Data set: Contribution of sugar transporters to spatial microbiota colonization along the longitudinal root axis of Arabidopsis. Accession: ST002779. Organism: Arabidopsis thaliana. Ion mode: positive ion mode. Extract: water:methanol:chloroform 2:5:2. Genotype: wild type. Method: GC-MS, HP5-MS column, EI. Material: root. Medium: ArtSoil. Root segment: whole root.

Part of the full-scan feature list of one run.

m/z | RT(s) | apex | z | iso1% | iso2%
325.018 | 422 | 4.3e3 | 1 | 30 | 21
222.938 | 422 | 4.2e3 | - | - | -
117.049 | 422 | 1.5e4 | 1 | 15 | -
113.084 | 422 | 8.4e3 | 1 | 13 | -
98.060 | 422 | 3.8e3 | - | - | -
142.069 | 423 | 2.8e4 | 1 | 13 | 5
207.033 | 423 | 8.2e3 | 1 | 23 | 17
157.093 | 423 | 3.7e3 | - | - | -
262.149 | 424 | 5.1e3 | - | - | -
82.066 | 425 | 4.2e3 | - | - | -
71.049 | 425 | 1.5e4 | - | - | -
111.068 | 425 | 7.1e3 | - | - | -
130.069 | 425 | 6.5e3 | - | - | -
129.072 | 425 | 3.8e3 | - | - | -
101.043 | 425 | 8.1e3 | 1 | 12 | -
137.060 | 428 | 5.3e3 | - | - | -
91.054 | 429 | 3.7e3 | - | - | -
86.097 | 429 | 3.8e4 | 1 | 7 | -
152.054 | 429 | 5.1e3 | - | - | -
135.061 | 429 | 3.7e3 | - | - | -
268.997 | 430 | 4.2e3 | - | - | -
355.072 | 430 | 2.5e4 | 1 | 34 | 24
267.001 | 430 | 2.1e4 | - | - | -
268.001 | 430 | 5.2e3 | - | - | -
85.040 | 430 | 4.9e3 | - | - | -
117.071 | 433 | 5.4e3 | - | - | -
191.094 | 433 | 5.4e3 | - | - | -
157.069 | 434 | 9.1e3 | 1 | 17 | -
201.134 | 435 | 3.6e3 | - | - | -
129.038 | 436 | 4.4e3 | - | - | -
187.116 | 436 | 1.7e4 | 1 | 16 | 5
117.037 | 436 | 1.7e4 | - | - | -
355.072 | 438 | 1.6e4 | 1 | 35 | 22
267.001 | 438 | 1.6e4 | 1 | 24 | 21
180.085 | 441 | 1.9e4 | 1 | 16 | 7
165.061 | 441 | 7.9e3 | 1 | 15 | 8
103.021 | 443 | 5.0e3 | 1 | 10 | -
89.042 | 443 | 4.6e3 | 1 | 13 | -
86.097 | 444 | 2.5e4 | 1 | 7 | -
74.048 | 444 | 1.2e4 | - | - | -
